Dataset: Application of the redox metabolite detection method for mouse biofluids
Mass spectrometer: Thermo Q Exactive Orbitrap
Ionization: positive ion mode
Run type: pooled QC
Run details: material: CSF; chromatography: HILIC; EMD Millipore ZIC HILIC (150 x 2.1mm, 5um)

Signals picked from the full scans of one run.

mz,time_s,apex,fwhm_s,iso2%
539.163,1199,2.0e4,6,-
226.180,1199,1.9e4,30,-
836.742,1199,1.9e4,9,-
531.815,1200,8.0e4,29,-
551.812,1200,6.8e4,24,-
774.742,1200,4.6e4,9,-
421.321,1200,3.9e4,115,-
590.806,1200,3.7e4,24,-
785.735,1200,2.8e4,14,-
717.767,1200,2.6e4,12,-
213.185,1200,2.2e4,9,-
656.777,1200,2.2e4,17,-
203.143,1200,2.2e4,30,-
150.091,1200,1.6e4,26,-
584.797,1202,6.9e4,21,-
549.804,1202,4.5e4,12,-
637.777,1202,4.4e4,15,-
664.786,1202,3.4e4,9,-
758.723,1202,2.6e4,20,-
673.803,1202,2.4e4,12,-
527.824,1202,2.3e4,9,-
586.785,1203,4.4e4,23,-
569.814,1203,3.6e4,8,-
642.804,1203,2.9e4,11,-
684.795,1203,2.8e4,8,-
559.799,1203,2.4e4,12,-
234.134,1203,1.7e4,9,-
622.797,1205,4.3e4,9,-
539.803,1205,3.5e4,8,-
454.842,1205,3.4e4,15,-
842.706,1205,3.3e4,12,-
611.803,1205,3.2e4,8,-
737.777,1205,2.8e4,11,-
798.712,1205,2.0e4,8,-
183.149,1205,2.0e4,24,-
674.747,1206,5.9e4,12,-
652.760,1206,5.2e4,17,-
139.018,1206,4.6e4,26,-
714.765,1206,3.5e4,11,-
820.727,1206,2.9e4,9,-
692.783,1206,2.8e4,12,-
480.820,1206,2.8e4,26,-
500.817,1206,2.5e4,14,-
780.709,1206,2.1e4,12,-
476.198,1206,1.9e4,24,-
332.900,1206,1.8e4,12,-
502.812,1208,8.7e4,15,-
436.840,1208,3.2e4,11,-
398.872,1208,2.6e4,29,-
306.902,1208,2.5e4,20,-
399.250,1208,2.5e4,48,-
379.237,1208,2.4e4,21,-
692.747,1208,2.2e4,14,-
168.138,1208,1.9e4,14,-
608.776,1209,4.9e4,14,-
608.801,1209,3.2e4,12,-
346.894,1209,3.1e4,14,-
412.866,1209,2.2e4,8,-
348.877,1209,1.9e4,12,-
124.097,1209,1.9e4,30,-
272.915,1209,1.8e4,12,-
96.081,1209,1.5e4,21,-
334.873,1211,6.7e4,21,-
418.856,1211,5.1e4,18,-
268.902,1211,4.2e4,24,-
630.782,1211,4.0e4,15,-
284.920,1211,3.9e4,20,-
139.018,1211,3.5e4,9,-
524.819,1211,3.2e4,9,-
668.733,1211,2.9e4,9,-
670.802,1211,2.5e4,9,-
203.955,1211,1.6e4,9,-
137.132,1211,1.6e4,11,-
143.081,1211,1.6e4,23,-
224.912,1212,5.6e4,24,-
518.786,1212,4.5e4,9,-
440.838,1212,4.2e4,18,-
330.876,1212,3.7e4,17,-
302.901,1212,3.6e4,15,-
240.930,1212,2.5e4,26,-
186.918,1212,2.4e4,27,-
550.216,1212,2.4e4,8,-
388.849,1212,2.2e4,8,-
602.757,1212,2.2e4,11,-
428.841,1212,2.1e4,9,-
328.881,1212,1.8e4,11,-
122.006,1212,1.7e4,12,-
478.793,1214,7.5e4,17,-
252.889,1214,3.6e4,23,-
584.757,1214,3.5e4,14,-
480.856,1214,2.9e4,15,-
502.838,1214,2.6e4,12,-
368.873,1214,2.6e4,8,-
136.076,1214,2.6e4,17,-
624.749,1214,2.1e4,9,-
416.372,1214,1.6e4,6,-
430.823,1215,3.5e4,18,-
562.766,1215,3.1e4,12,-
292.882,1215,2.9e4,18,-
456.811,1215,2.3e4,44,-
258.888,1215,2.2e4,24,-
500.868,1215,2.1e4,36,-
646.756,1215,1.8e4,6,-
412.822,1217,8.8e4,20,-
434.830,1217,2.8e4,18,-
578.741,1217,2.3e4,12,-
165.091,1217,2.1e4,26,-
129.127,1217,1.8e4,14,-
164.107,1217,1.6e4,9,-
240.142,1217,1.5e4,14,-
534.760,1218,2.4e4,12,-
284.875,1218,2.2e4,33,-
539.163,1218,2.1e4,20,-
350.847,1220,4.5e4,27,-
494.767,1220,4.0e4,21,-
404.823,1220,2.6e4,26,-
472.786,1220,2.1e4,36,-
158.117,1220,1.9e4,30,-
116.016,1220,1.8e4,36,-
600.731,1220,1.8e4,20,-
326.146,1220,1.7e4,14,-
308.855,1221,2.9e4,24,-
151.075,1221,2.6e4,21,-
242.910,1221,2.6e4,36,-
322.877,1221,2.5e4,33,-
512.768,1221,2.4e4,14,-
422.863,1221,1.9e4,8,-
211.200,1221,1.9e4,17,-
166.046,1221,1.9e4,14,-
207.174,1221,1.8e4,21,-
150.128,1221,1.6e4,17,-
200.164,1221,1.6e4,18,-
284.221,1221,1.6e4,20,-
139.018,1223,5.5e4,15,-
338.852,1223,3.1e4,38,-
202.892,1223,2.6e4,35,-
126.091,1223,1.8e4,14,-
446.796,1224,2.3e4,39,-
163.029,1224,1.9e4,17,-
149.096,1224,1.7e4,17,-
360.861,1224,1.7e4,8,-
616.704,1224,1.6e4,11,-
428.795,1226,4.9e4,29,-
444.769,1226,2.8e4,23,-
450.803,1226,2.6e4,27,-
398.817,1226,2.3e4,26,-
155.070,1226,1.7e4,36,-
227.128,1226,1.6e4,14,-
388.803,1227,7.4e4,29,-
234.869,1227,7.2e4,30,-
156.945,1227,6.5e4,39,-
212.912,1227,2.5e4,27,-
400.349,1227,2.0e4,12,-
146.932,1227,2.0e4,20,-
405.299,1227,1.8e4,18,-
94.930,1229,8.5e4,32,-
196.938,1229,5.6e4,44,-
406.804,1229,3.4e4,30,-
476.795,1229,1.9e4,24,-
201.148,1229,1.7e4,9,-
137.025,1229,1.6e4,26,-
338.805,1230,5.1e4,20,-
340.833,1230,4.4e4,33,-
324.829,1230,2.9e4,24,-
510.741,1230,2.5e4,23,-
528.741,1230,1.7e4,30,-
404.777,1232,4.1e4,20,-
268.863,1232,4.0e4,33,-
316.814,1232,3.2e4,20,-
179.128,1232,1.9e4,23,-
250.843,1232,1.8e4,21,-
152.070,1232,1.7e4,20,-
260.857,1232,1.7e4,20,-
216.867,1233,7.2e4,20,-
284.837,1233,3.6e4,29,-
238.891,1233,3.2e4,27,-
356.807,1233,2.6e4,23,-
476.198,1233,2.3e4,12,-
300.811,1233,2.0e4,15,-
178.873,1235,8.1e4,18,-
298.813,1235,6.3e4,18,-
382.795,1235,2.2e4,17,-
96.928,1236,1.6e4,17,-
139.087,1236,1.5e4,30,-
300.841,1238,5.8e4,32,-
98.984,1238,3.6e4,26,-
366.821,1238,3.3e4,23,-
422.778,1238,2.6e4,26,-
354.826,1238,2.1e4,33,-
133.065,1238,2.1e4,20,-
229.143,1238,1.7e4,8,-
168.138,1238,1.6e4,30,-
394.845,1239,3.7e4,30,-
194.877,1239,3.5e4,27,-
172.919,1239,3.2e4,29,-
258.883,1239,2.3e4,23,-
332.161,1241,4.9e4,42,-
328.873,1241,3.0e4,27,-
420.797,1241,2.6e4,27,-
161.905,1241,1.7e4,17,-
